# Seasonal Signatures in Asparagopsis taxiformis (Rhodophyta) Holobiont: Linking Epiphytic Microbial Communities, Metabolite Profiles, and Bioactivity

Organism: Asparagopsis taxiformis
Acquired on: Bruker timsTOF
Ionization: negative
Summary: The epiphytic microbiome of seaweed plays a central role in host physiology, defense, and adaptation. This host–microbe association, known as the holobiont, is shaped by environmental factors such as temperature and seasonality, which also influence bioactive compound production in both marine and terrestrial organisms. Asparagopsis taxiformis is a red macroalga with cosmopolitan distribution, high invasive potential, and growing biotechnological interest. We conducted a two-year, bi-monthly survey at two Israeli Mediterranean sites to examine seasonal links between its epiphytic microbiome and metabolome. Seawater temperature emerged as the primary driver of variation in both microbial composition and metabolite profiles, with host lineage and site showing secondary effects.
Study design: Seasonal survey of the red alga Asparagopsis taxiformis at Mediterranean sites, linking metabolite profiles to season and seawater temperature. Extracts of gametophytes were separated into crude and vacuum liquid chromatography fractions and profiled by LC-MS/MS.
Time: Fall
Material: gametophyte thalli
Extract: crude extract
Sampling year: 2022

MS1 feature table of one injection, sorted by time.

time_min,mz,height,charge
10.97,199.1705,1.7e3,-
10.97,511.2608,1.6e3,-
10.97,625.3995,1.6e3,-
10.97,688.4986,1.2e3,-
11.00,735.5261,2.9e3,1
11.00,172.8431,2.7e3,-
11.00,749.5418,1.7e3,-
11.00,670.3013,1.6e3,-
11.00,279.8133,1.4e3,-
11.00,325.1850,1.3e3,-
11.04,525.3108,2.8e3,-
11.04,550.3860,2.8e3,-
11.04,523.3931,2.5e3,-
11.04,131.9445,2.0e3,-
11.04,218.8313,2.0e3,-
11.04,554.3622,1.8e3,-
11.04,536.2952,1.7e3,-
11.04,569.2830,1.6e3,-
11.04,189.8741,1.5e3,-
11.04,725.4531,1.4e3,-
11.04,381.3739,1.1e3,-
11.07,391.0214,2.8e3,-
11.07,305.0033,2.4e3,-
11.07,537.3957,2.2e3,-
11.07,666.3024,1.8e3,-
11.07,703.3062,1.7e3,-
11.07,365.2660,1.6e3,-
11.10,669.3015,2.6e3,-
11.10,101.9244,2.4e3,-
11.10,127.0014,2.3e3,-
11.10,452.0180,2.1e3,-
11.12,759.6178,2.7e3,-
11.15,674.2875,2.3e3,-
11.15,132.9235,1.9e3,-
11.15,119.9330,1.2e3,-
11.17,324.2549,2.9e3,-
11.17,659.4301,1.8e3,-
11.17,239.0942,1.5e3,-
11.19,842.4928,2.5e3,-
11.19,665.5368,2.3e3,-
11.19,232.9258,1.6e3,-
11.22,960.4276,1.2e3,-
11.24,702.3049,3.2e3,-
11.24,218.8532,1.5e3,-
11.26,475.2936,3.2e3,-
11.26,665.4895,1.8e3,-
11.28,878.4698,3.3e3,1
11.28,888.4979,1.7e3,-
11.30,683.3372,2.0e3,-
11.33,722.4230,3.2e3,-
11.33,570.2439,2.5e3,-
11.33,591.4627,1.7e3,-
11.33,630.2616,1.4e3,-
11.38,316.2501,2.8e3,-
11.38,709.4109,2.2e3,-
11.38,708.2567,2.1e3,-
11.38,899.5744,1.9e3,-
11.38,605.4785,1.3e3,-
11.40,197.9019,1.5e3,-
11.45,437.3196,3.2e3,-
11.45,391.0216,2.9e3,-
11.45,199.8976,2.3e3,-
11.45,536.2950,1.9e3,-
11.47,345.0162,2.4e3,-
11.47,332.2968,2.3e3,-
11.47,325.0099,1.7e3,-
11.52,720.2943,2.5e3,-
11.52,734.3100,2.2e3,-
11.52,732.2940,1.6e3,-
11.53,239.9121,1.6e3,-
11.57,356.8482,3.1e3,-
11.57,234.9208,1.6e3,-
11.59,237.9160,1.7e3,-
11.59,378.8524,1.4e3,-
11.61,156.9437,1.4e3,-
11.63,358.8445,2.1e3,-
11.63,300.8753,1.8e3,-
11.63,174.9541,1.6e3,-
11.66,176.9496,2.9e3,-
11.66,320.8815,2.2e3,-
11.66,298.8789,1.8e3,-
11.66,500.7790,1.5e3,-
11.68,202.8911,2.7e3,-
11.68,279.8710,2.5e3,-
11.68,218.8527,2.2e3,-
11.68,338.7616,2.0e3,-
11.68,420.8069,1.9e3,-
11.70,100.9679,3.1e3,-
11.70,420.9719,2.6e3,-
11.70,214.8596,1.9e3,-
11.70,176.8845,1.8e3,-
11.70,340.8332,1.5e3,-
11.70,589.1590,1.1e3,-
11.73,240.9085,2.6e3,-
11.73,199.8513,2.4e3,-
11.73,180.8422,2.4e3,-
11.73,280.8682,2.4e3,-
11.73,316.7797,2.2e3,-
11.73,160.9346,1.7e3,-
11.73,384.8373,1.5e3,-
11.75,436.8209,2.8e3,1
11.77,294.8317,2.6e3,-
11.77,465.3138,1.3e3,-
11.77,197.9020,1.2e3,-
11.78,178.8444,2.1e3,-
11.78,227.8305,1.5e3,-
11.82,198.8669,1.3e3,-
11.82,236.8615,1.2e3,-
11.86,302.8339,1.8e3,-
11.87,188.9055,1.2e3,-
11.89,180.9266,2.3e3,-
11.89,134.9733,1.9e3,-
11.89,119.9470,1.4e3,-
11.91,248.8954,1.6e3,-
11.93,342.8260,1.8e3,-
11.93,408.7988,1.7e3,-
11.95,429.2134,2.8e3,-
11.95,448.7909,1.5e3,-
11.97,458.8278,2.3e3,-
11.99,392.8554,2.7e3,-
11.99,118.9519,1.8e3,-
11.99,340.8005,1.6e3,-
12.01,116.9725,1.6e3,-
12.01,446.7677,1.3e3,-
12.02,238.8706,2.8e3,-
12.02,237.8715,2.6e3,-
12.02,132.9235,1.4e3,-
12.04,220.9143,1.8e3,-
12.06,234.8724,2.2e3,-
12.06,242.8741,1.7e3,-
12.06,300.8110,1.7e3,-
12.06,160.8931,1.6e3,-
12.06,498.8197,1.6e3,-
12.06,236.8704,1.4e3,-
12.06,406.7750,1.3e3,-
12.06,164.8960,1.3e3,-
12.10,192.9117,3.0e3,-
12.10,162.8936,2.8e3,-
12.10,159.8941,1.9e3,-
12.10,239.8720,1.8e3,-
12.10,238.8366,1.4e3,-
12.13,423.8189,2.0e3,-
12.15,428.8617,1.3e3,-
12.15,602.7607,1.3e3,-
12.17,562.7687,2.1e3,-
12.17,562.8009,1.8e3,-
12.18,824.7256,3.0e3,-
12.18,496.7965,2.9e3,-
12.18,718.7613,2.3e3,-
12.18,244.9064,2.2e3,-
12.18,184.9683,1.5e3,-
12.20,166.9577,2.0e3,-
12.20,540.8204,1.8e3,-
12.20,628.7715,1.6e3,-
12.22,408.8566,1.4e3,-
12.23,522.8070,1.9e3,-
12.23,482.8717,1.7e3,-
12.23,580.8137,1.6e3,-
12.23,417.8617,1.4e3,-
12.25,368.8496,2.3e3,-
12.25,395.8511,1.8e3,-
12.25,579.8125,1.5e3,-
12.25,668.7337,1.5e3,-
12.25,632.7951,1.4e3,-
12.25,930.6883,1.3e3,-
12.27,375.8550,2.9e3,-
12.27,376.9073,2.7e3,-
12.27,310.9355,2.3e3,-
12.27,270.9430,2.1e3,-
12.29,310.8781,2.7e3,-
12.29,401.8711,2.1e3,-
12.29,403.8229,1.7e3,-
12.30,456.8349,2.6e3,-
12.32,428.8371,1.5e3,-
12.32,216.8546,1.4e3,-
12.34,204.9710,1.7e3,-
12.35,416.8998,2.3e3,-
12.35,384.8764,1.7e3,-
12.39,434.8552,2.1e3,-
12.41,246.9429,1.9e3,-
12.42,328.8860,1.3e3,-
12.44,370.8730,2.2e3,-
12.47,264.9089,2.2e3,-
12.54,224.9162,1.9e3,-
12.56,436.8439,2.0e3,-
12.59,330.8799,1.4e3,-
12.61,134.9734,1.2e3,-
12.61,304.9017,1.2e3,-
12.68,328.8789,1.5e3,-
12.78,204.9710,1.4e3,-
13.04,416.8422,1.2e3,-
13.23,201.0257,1.7e3,-
13.23,255.2334,1.6e3,-
13.26,217.0034,3.2e3,-
13.30,370.8731,1.4e3,-
13.30,376.9064,1.2e3,-
13.43,156.9435,1.4e3,-
13.45,288.8878,1.9e3,-
13.52,204.9710,1.8e3,-
13.54,224.9163,1.2e3,-
13.57,500.8161,1.6e3,-
13.57,291.8962,1.2e3,-
13.59,306.8979,1.4e3,-
13.61,506.8332,2.6e3,-
13.63,434.8460,2.3e3,-
13.63,310.9356,1.5e3,-
13.63,546.8248,1.3e3,-
13.65,456.8353,1.7e3,-
13.65,376.9074,1.6e3,-
13.65,184.9684,1.4e3,-
13.67,416.8425,2.4e3,-
13.71,407.0172,2.5e3,-
13.71,341.0454,2.3e3,-
13.71,512.9812,2.1e3,-
13.71,447.0093,1.6e3,-
13.71,343.0640,1.6e3,-
13.73,321.0812,1.4e3,-
13.76,355.1511,2.3e3,-
13.78,161.1007,2.1e3,-
13.80,204.9137,3.2e3,-
13.80,156.9437,1.4e3,-
13.81,220.9144,1.6e3,-
13.83,390.8322,2.2e3,-
13.83,456.8042,2.0e3,-
13.85,350.8397,3.0e3,-
13.85,244.9064,2.5e3,-
13.85,166.9576,2.4e3,-
13.85,300.8109,1.4e3,-
13.87,352.8630,2.7e3,-
13.87,261.0262,1.3e3,-
13.88,392.8551,1.4e3,-
13.92,286.8912,1.8e3,-
13.98,206.1557,2.6e3,-
14.01,311.1690,2.4e3,-
14.05,305.2160,2.2e3,-
14.05,180.9265,1.7e3,-
14.13,443.1418,2.0e3,-
14.17,274.1820,2.0e3,-
14.22,473.2833,2.8e3,-
14.32,256.8471,2.7e3,-
14.32,429.2140,2.6e3,-
14.32,465.3128,1.3e3,-
14.33,216.8541,2.8e3,-
14.33,429.2474,2.7e3,-
14.35,419.1516,3.1e3,-
14.35,421.1479,1.5e3,-
14.35,115.9207,1.4e3,-
14.35,383.1749,1.2e3,-
14.37,642.5760,1.9e3,-
14.39,135.8948,1.8e3,-
14.39,449.2947,1.5e3,-
14.41,453.2704,2.1e3,-
14.41,130.9443,1.8e3,-
14.41,367.1642,1.6e3,-
14.41,469.2385,1.5e3,-
14.42,343.2676,1.6e3,-
14.42,312.2914,1.5e3,-
14.44,534.3539,1.4e3,-
14.46,687.5783,2.8e3,1
14.46,465.2243,2.0e3,-
14.46,196.8694,2.0e3,-
14.47,467.2307,2.7e3,-
14.47,686.3087,1.8e3,-
14.47,587.3400,1.6e3,-
14.49,375.2936,2.6e3,-
14.49,213.1862,2.0e3,-
14.49,617.4823,1.7e3,-
14.51,307.1955,2.3e3,-
14.51,198.8966,1.7e3,-
14.53,534.4088,3.0e3,1
14.53,533.3520,3.0e3,-
14.54,690.2837,2.7e3,-
14.54,172.8431,1.1e3,-
14.58,174.8873,3.1e3,-
14.58,240.0790,1.5e3,-
14.58,719.3170,1.3e3,-
14.59,172.9580,2.4e3,-
14.59,534.3539,1.4e3,-
14.61,158.9391,1.2e3,-
14.61,299.0449,1.1e3,-
14.63,239.2017,2.9e3,-
14.65,188.9052,1.2e3,-
14.67,156.9550,1.7e3,-
14.70,276.8752,2.0e3,-
14.74,154.9475,2.7e3,-
14.78,261.0599,1.5e3,-
14.90,475.1802,1.4e3,-
